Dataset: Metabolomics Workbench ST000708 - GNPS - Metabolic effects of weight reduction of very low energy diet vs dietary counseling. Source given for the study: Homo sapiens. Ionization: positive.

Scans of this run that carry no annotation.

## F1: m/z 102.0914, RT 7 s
(60.0445,999)
(60.0806,105)
(102.0876,758)

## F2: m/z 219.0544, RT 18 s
(54.9853,61)
(98.9706,999)
(158.9884,151)
(159.0251,285)

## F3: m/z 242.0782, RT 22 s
(112.8954,380)
(114.8945,278)
(165.9659,17)
(167.9589,33)
(181.9932,23)
(183.0058,417)
(186.8257,104)
(188.8212,128)
(242.0785,999)

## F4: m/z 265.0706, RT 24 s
(114.8918,39)
(136.9420,32)
(166.9505,818)
(265.0699,999)

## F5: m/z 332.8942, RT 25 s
(136.9398,999)
(234.9167,723)
(332.8948,298)

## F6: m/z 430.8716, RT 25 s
(136.9401,830)
(234.9168,999)
(332.8946,840)
(430.8680,227)

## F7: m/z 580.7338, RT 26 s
(112.8987,243)
(114.8910,142)
(136.9369,353)
(176.8703,240)
(210.8798,105)
(222.9847,144)
(234.9207,364)
(286.8040,440)
(303.0286,441)
(308.8550,702)
(310.8390,85)
(310.8563,228)
(316.9160,408)
(422.9836,372)
(482.7573,999)
(482.8873,318)
(482.9232,212)
(580.7319,797)

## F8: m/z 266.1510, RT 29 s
(115.0762,40)
(133.0636,192)
(135.0761,15)
(135.0831,36)
(136.0798,51)
(146.0523,15)
(161.0631,40)
(165.0719,81)
(213.1137,27)
(224.1324,60)
(224.1465,28)
(231.1075,29)
(249.0580,20)
(249.1089,154)
(249.1253,130)
(249.1493,50)
(249.1725,134)
(266.1537,999)

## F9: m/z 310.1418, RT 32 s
(88.1116,118)
(101.0684,152)
(136.9393,88)
(148.1052,92)
(215.0714,37)
(226.0267,113)
(250.1706,199)
(275.1577,42)
(293.1766,83)
(293.1929,43)
(310.1418,999)

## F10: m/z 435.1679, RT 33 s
(119.0848,206)
(120.0887,216)
(121.0941,72)
(135.0791,91)
(136.0834,56)
(137.0856,53)
(165.0307,38)
(183.0392,74)
(229.0014,129)
(283.1433,72)
(417.2160,42)
(418.2203,999)
(435.1686,310)

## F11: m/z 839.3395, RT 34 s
(425.1346,282)
(453.1661,999)
(839.3353,162)

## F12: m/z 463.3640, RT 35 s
(88.1126,217)
(341.0153,9)
(342.0090,9)
(351.0378,12)
(376.2611,15)
(387.1859,17)
(406.0154,12)
(418.2125,13)
(425.1306,13)
(430.0865,32)
(446.1108,18)
(463.3619,999)

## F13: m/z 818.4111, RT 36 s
(119.0850,135)
(135.0794,32)
(281.1382,61)
(387.1780,289)
(404.2054,112)
(415.2099,999)
(432.2360,449)
(818.4066,219)

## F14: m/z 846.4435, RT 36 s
(119.0847,124)
(135.0793,36)
(281.1366,73)
(415.2096,999)
(432.2361,483)
(846.4384,244)

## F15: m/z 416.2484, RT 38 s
(119.0859,999)
(120.0891,600)
(135.0803,81)
(136.0834,51)

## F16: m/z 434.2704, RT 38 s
(107.0858,40)
(119.0861,398)
(120.0890,255)
(121.0919,74)
(135.0803,147)
(136.0839,109)
(137.0864,39)
(282.1418,49)
(283.1444,64)
(416.2138,37)
(417.2170,999)

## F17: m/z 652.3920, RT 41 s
(86.0982,38)
(235.1802,812)
(236.1837,999)
(237.1867,520)
(238.1905,133)
(652.4005,549)

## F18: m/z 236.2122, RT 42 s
(58.0676,84)
(86.0978,999)
(87.1008,679)

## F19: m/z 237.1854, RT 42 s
(58.0666,24)
(59.0705,21)
(86.0974,286)
(87.1004,278)
(88.1034,65)
(98.9774,13)
(237.1865,999)

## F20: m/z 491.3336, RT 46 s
(257.1622,999)
(491.3323,275)

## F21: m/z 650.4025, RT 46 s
(86.0981,42)
(235.1796,999)
(236.1820,657)

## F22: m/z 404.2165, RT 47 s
(175.0149,164)
(231.0781,37)
(275.0699,50)
(331.1286,627)
(387.1923,999)
(404.2193,50)

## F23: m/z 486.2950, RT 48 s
(83.0879,148)
(88.1136,240)
(100.1120,999)
(102.1290,185)
(105.0667,96)
(175.0177,104)
(331.1346,418)
(387.1883,519)

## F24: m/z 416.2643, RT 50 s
(91.0547,39)
(107.0855,35)
(119.0858,999)
(120.0891,585)
(133.0644,67)
(135.0797,125)
(136.0835,86)
(281.1375,31)
(282.1429,55)
(319.2845,31)
(343.1310,77)
(399.1948,90)

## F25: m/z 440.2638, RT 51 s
(57.0730,158)
(71.0878,183)
(99.0062,36)
(101.0265,58)
(101.0587,39)
(113.1317,107)
(117.0231,88)
(162.9665,82)
(180.9806,999)
(198.9919,680)
(259.9447,38)
(311.1169,496)
(423.2415,686)
(423.3390,56)
(440.2634,950)

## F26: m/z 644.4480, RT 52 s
(230.2481,999)
(627.4413,33)

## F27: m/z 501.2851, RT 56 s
(59.0610,185)
(102.1295,317)
(119.0829,432)
(133.0662,95)
(135.0758,136)
(281.1432,138)
(297.1297,182)
(360.2609,134)
(381.1473,120)
(389.0852,93)
(415.2092,191)
(419.1948,72)
(440.9805,197)
(441.1235,542)
(441.1460,166)
(481.6799,77)
(482.9725,77)
(501.2841,999)

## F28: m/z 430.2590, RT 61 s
(88.1132,999)
(119.0854,171)
(127.0640,76)
(133.0641,177)
(133.0770,77)
(157.0208,56)
(199.1030,126)
(247.9279,70)
(265.9554,36)
(333.3171,368)
(395.1885,89)
(413.2019,136)
(430.2554,921)

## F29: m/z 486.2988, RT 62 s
(83.0977,170)
(88.1137,999)
(100.1104,234)
(105.0671,96)
(469.2570,195)

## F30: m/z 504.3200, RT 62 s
(89.0617,106)
(133.0851,107)
(177.1115,36)
(213.2255,39)
(239.1547,201)
(257.2513,118)
(407.3323,999)
(407.3614,40)
(424.3639,961)
(487.2833,44)
(504.3188,60)

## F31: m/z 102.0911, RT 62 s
(60.0474,999)
(60.0828,81)
(102.0933,663)

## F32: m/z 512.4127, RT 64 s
(133.0865,36)
(227.1990,47)
(327.2028,310)
(495.3933,35)
(512.4089,999)

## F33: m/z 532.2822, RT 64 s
(88.1085,30)
(100.1136,513)
(133.0841,111)
(165.0951,82)
(265.1646,52)
(403.2346,129)
(429.2411,199)
(515.3437,73)
(515.3685,140)
(532.2817,999)

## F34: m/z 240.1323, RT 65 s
(84.0806,26)
(85.0400,365)
(127.0860,742)
(139.0484,24)
(149.0299,28)
(156.0841,39)
(164.0748,40)
(180.9742,78)
(181.0568,25)
(198.0897,78)
(198.1210,46)
(198.1602,35)
(222.0523,37)
(223.1284,37)
(223.1484,28)
(240.1334,999)

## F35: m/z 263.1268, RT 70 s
(55.0592,73)
(82.9989,492)
(95.0480,46)
(101.0095,717)
(101.9502,504)
(104.9911,226)
(105.0747,101)
(133.0669,428)
(142.9703,177)
(143.0152,171)
(143.0539,999)
(161.9976,63)
(162.0113,357)
(179.0533,149)
(201.1645,210)
(203.0793,388)
(203.1120,639)
(263.1274,673)

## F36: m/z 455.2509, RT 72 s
(59.0625,474)
(119.0842,125)
(274.9097,54)
(395.1842,22)
(455.2527,999)

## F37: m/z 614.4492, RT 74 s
(133.0877,18)
(227.2000,543)
(496.1429,33)
(496.1598,26)
(537.2677,35)
(555.1310,24)
(555.1694,207)
(597.1686,35)
(597.3836,21)
(597.4182,157)
(614.4468,999)

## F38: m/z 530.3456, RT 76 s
(88.1135,120)
(119.0849,36)
(157.0482,32)
(203.1792,55)
(269.2311,70)
(389.2684,999)
(528.6069,31)
(530.3469,265)

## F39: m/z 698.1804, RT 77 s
(521.1431,108)
(594.1667,158)
(638.1536,999)
(656.1660,39)
(698.1754,419)

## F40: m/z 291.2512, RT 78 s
(83.0868,72)
(85.0975,145)
(89.0630,297)
(98.9804,313)
(133.0660,999)
(255.2168,503)

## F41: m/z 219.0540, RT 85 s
(54.9891,59)
(98.9762,999)
(158.9720,48)
(158.9977,124)
(159.0326,278)

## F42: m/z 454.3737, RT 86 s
(100.1156,134)
(133.0917,119)
(177.1100,194)
(221.1105,36)
(283.1634,61)
(283.1841,277)
(394.1561,97)
(437.3446,658)
(454.3710,999)

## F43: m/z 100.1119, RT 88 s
(53.0411,33)
(55.0575,999)
(58.0676,53)
(83.0872,782)
(100.1141,779)

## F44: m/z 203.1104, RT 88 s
(82.9990,159)
(83.0081,131)
(101.0062,235)
(101.0145,109)
(101.9530,109)
(102.0895,182)
(105.0708,37)
(115.0513,116)
(129.0714,123)
(130.0575,82)
(141.0690,571)
(142.0770,999)
(142.0925,129)
(143.0541,572)
(157.1055,87)
(203.1082,257)

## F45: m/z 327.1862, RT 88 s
(98.9853,376)
(152.0643,93)
(174.9931,262)
(175.0091,35)
(215.0182,95)
(250.9989,330)
(251.0201,66)
(267.1632,999)

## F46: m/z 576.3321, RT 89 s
(88.1114,200)
(89.0604,26)
(99.1202,34)
(133.0851,125)
(184.0672,65)
(283.1682,68)
(285.2788,34)
(479.3752,67)
(479.3999,434)
(496.4199,693)
(496.4570,76)
(516.1879,77)
(516.2623,46)
(518.3193,116)
(559.3475,145)
(576.3305,999)

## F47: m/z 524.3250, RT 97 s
(98.9759,31)
(182.9946,102)
(184.0742,125)
(321.2101,251)
(327.2087,16)
(405.2341,31)
(421.2502,13)
(465.2504,341)
(483.1667,22)
(522.6533,30)
(524.3268,999)

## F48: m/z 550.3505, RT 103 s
(119.0861,152)
(133.0649,34)
(135.0813,16)
(175.0594,15)
(184.0734,370)
(235.1474,16)
(237.1625,103)
(279.1215,32)
(297.1369,12)
(309.1306,60)
(399.2144,20)
(413.1999,19)
(429.9286,13)
(533.2892,410)
(550.3464,999)

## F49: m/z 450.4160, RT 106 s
(59.0653,36)
(84.0823,87)
(88.1130,999)
(391.2753,188)
(415.3129,48)
(433.1512,346)
(433.1733,49)
(433.2144,148)

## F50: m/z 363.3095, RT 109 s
(89.0602,496)
(133.0818,339)
(149.0227,224)
(182.9679,199)
(183.0701,149)
(195.1212,999)
(195.1351,154)
(198.9732,345)
(202.8721,52)
(238.1525,113)
(241.0330,171)
(242.9471,629)
(242.9831,963)
(243.0003,229)
(251.0464,232)
(303.0311,64)

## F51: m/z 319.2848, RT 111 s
(89.0635,153)
(110.9849,431)
(151.0952,461)
(154.9366,636)
(157.0932,128)
(214.9596,999)
(231.0990,233)
(236.1394,393)
(258.9428,247)
(258.9893,164)
(284.2634,345)
(301.1590,89)
(301.2753,177)
(302.1960,533)

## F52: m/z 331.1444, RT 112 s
(91.0567,46)
(98.9848,96)
(149.0235,65)
(150.0242,42)
(176.9880,39)
(205.1030,85)
(206.0932,42)
(220.1238,805)
(223.1489,53)
(235.1480,999)
(253.0093,37)
(313.1362,79)
(314.1447,68)
(331.1476,137)

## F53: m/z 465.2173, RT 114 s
(119.0851,113)
(133.1124,54)
(197.0753,61)
(205.0941,91)
(213.0549,69)
(220.1264,157)
(220.1446,67)
(223.1448,146)
(224.0630,59)
(235.1466,999)
(235.1729,65)
(237.1639,282)
(259.0093,48)
(281.1067,139)
(282.9298,38)
(313.1504,50)
(331.1449,448)
(430.0807,47)

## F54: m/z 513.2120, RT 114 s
(184.0722,32)
(186.0773,39)
(457.1514,999)
(495.3497,30)
(513.2150,382)

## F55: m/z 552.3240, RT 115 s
(88.1125,345)
(235.1449,21)
(237.1620,63)
(240.2531,13)
(319.1936,15)
(401.2241,11)
(451.1874,117)
(465.2335,20)
(492.1632,26)
(492.1807,49)
(492.2403,20)
(552.3209,999)

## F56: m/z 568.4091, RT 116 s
(184.0728,103)
(492.3457,56)
(510.3551,999)
(568.4097,115)

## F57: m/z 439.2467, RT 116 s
(107.0815,39)
(119.0867,29)
(129.0519,46)
(133.0629,56)
(133.1062,25)
(135.0816,135)
(145.1018,26)
(159.1221,44)
(171.1147,21)
(199.1132,76)
(207.1017,112)
(214.9567,59)
(263.1272,166)
(267.2993,26)
(285.2984,27)
(319.1961,666)
(379.2133,58)
(439.2467,999)

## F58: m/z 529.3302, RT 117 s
(104.1070,62)
(162.9479,21)
(192.9595,17)
(309.2004,21)
(327.2903,65)
(433.1870,14)
(433.2751,18)
(445.1980,68)
(473.1305,152)
(473.1749,19)
(489.2403,23)
(490.7962,15)
(492.2657,52)
(492.3482,158)
(499.7776,23)
(499.7981,45)
(527.6386,43)
(529.3271,999)

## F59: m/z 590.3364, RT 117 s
(100.1123,41)
(183.0385,92)
(229.0028,202)
(379.1083,57)
(435.1703,999)
(473.2759,38)
(491.2297,206)
(532.3342,131)
(590.3328,699)

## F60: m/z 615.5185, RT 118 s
(89.0604,144)
(133.0873,298)
(134.0883,87)
(177.1116,110)
(178.1157,44)
(221.1362,46)
(372.2306,43)
(415.2525,651)
(416.2564,999)
(474.2757,57)
(533.3395,111)
(598.4591,247)

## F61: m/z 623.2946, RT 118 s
(104.1053,78)
(104.1187,22)
(195.9323,15)
(236.9906,22)
(251.9557,11)
(430.1647,58)
(460.1802,38)
(492.3283,23)
(492.3392,50)
(492.3606,59)
(504.1974,59)
(504.2260,16)
(507.2455,301)
(563.2776,336)
(593.2396,43)
(605.2824,26)
(623.2963,999)

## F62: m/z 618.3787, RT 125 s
(88.1128,236)
(531.2712,12)
(559.1680,12)
(618.3763,999)

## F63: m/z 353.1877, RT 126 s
(55.0573,28)
(57.0712,8)
(57.0771,9)
(83.0503,109)
(105.0683,11)
(127.0856,19)
(147.0801,21)
(147.1172,39)
(159.0213,43)
(199.1378,10)
(215.0726,18)
(215.0866,21)
(270.1368,20)
(297.1209,38)
(336.2816,9)
(336.2998,44)
(336.3159,40)
(353.1866,999)

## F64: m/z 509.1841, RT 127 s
(88.1152,39)
(131.0864,10)
(147.0235,20)
(147.1150,30)
(223.0513,99)
(241.0622,13)
(271.2054,48)
(321.0327,60)
(380.0901,24)
(397.0492,25)
(397.0677,42)
(404.9760,34)
(435.1543,17)
(436.1631,92)
(453.1255,284)
(492.1978,19)
(492.2256,127)
(509.1902,999)

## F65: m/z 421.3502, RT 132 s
(133.0939,55)
(239.1504,172)
(301.2166,111)
(335.2029,87)
(361.2211,999)
(362.2306,61)
(404.3586,32)

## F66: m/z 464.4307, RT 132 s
(88.1143,698)
(121.1268,79)
(142.0219,37)
(149.0252,88)
(282.0457,52)
(292.2993,999)
(298.0807,53)
(310.3109,484)
(343.0210,57)
(446.3088,408)
(464.4250,478)

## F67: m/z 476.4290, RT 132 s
(100.1128,74)
(295.1945,510)
(296.1966,999)
(355.2221,151)
(356.2210,307)
(356.2592,57)
(416.2339,31)
(416.2838,74)
(416.3020,41)
(476.4277,226)

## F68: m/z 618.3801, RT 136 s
(88.1125,186)
(499.1451,6)
(531.2761,15)
(558.1652,9)
(558.4394,14)
(559.1657,55)
(616.4023,7)
(618.3745,999)

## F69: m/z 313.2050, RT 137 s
(91.0563,639)
(149.0229,999)
(205.0870,281)
(239.0683,146)
(295.1966,949)

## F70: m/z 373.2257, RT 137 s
(57.0725,71)
(247.2465,148)
(263.2388,152)
(264.2336,76)
(295.1911,999)
(338.3155,86)
(355.1343,88)
(356.0992,44)
(356.1298,310)
(373.2286,181)

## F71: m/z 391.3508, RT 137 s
(59.0635,36)
(121.0289,50)
(149.0228,999)
(167.0331,108)
(261.1441,39)
(279.1574,62)
(391.3540,79)

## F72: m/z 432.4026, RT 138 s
(100.1133,442)
(119.0846,318)
(135.0810,150)
(147.0650,43)
(281.1413,287)
(312.1728,62)
(319.3091,42)
(397.2964,47)
(415.2139,863)
(415.2528,36)
(432.4025,999)

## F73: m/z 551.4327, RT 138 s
(119.0902,151)
(120.0872,66)
(120.0979,62)
(238.1682,73)
(295.1941,999)
(431.1227,95)
(431.2290,36)
(491.2006,51)
(534.2690,85)
(534.2937,335)
(534.3185,33)
(551.4345,699)

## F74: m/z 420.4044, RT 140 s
(88.1135,999)
(149.0238,223)
(171.1367,820)
(250.9720,160)
(266.9970,127)
(312.9934,69)
(325.0393,161)
(337.1478,71)
(343.0585,104)
(355.0701,201)
(360.2195,92)
(371.1035,75)
(385.2682,198)
(385.3553,107)
(403.1497,164)
(403.2516,199)
(403.3131,148)
(420.4064,733)
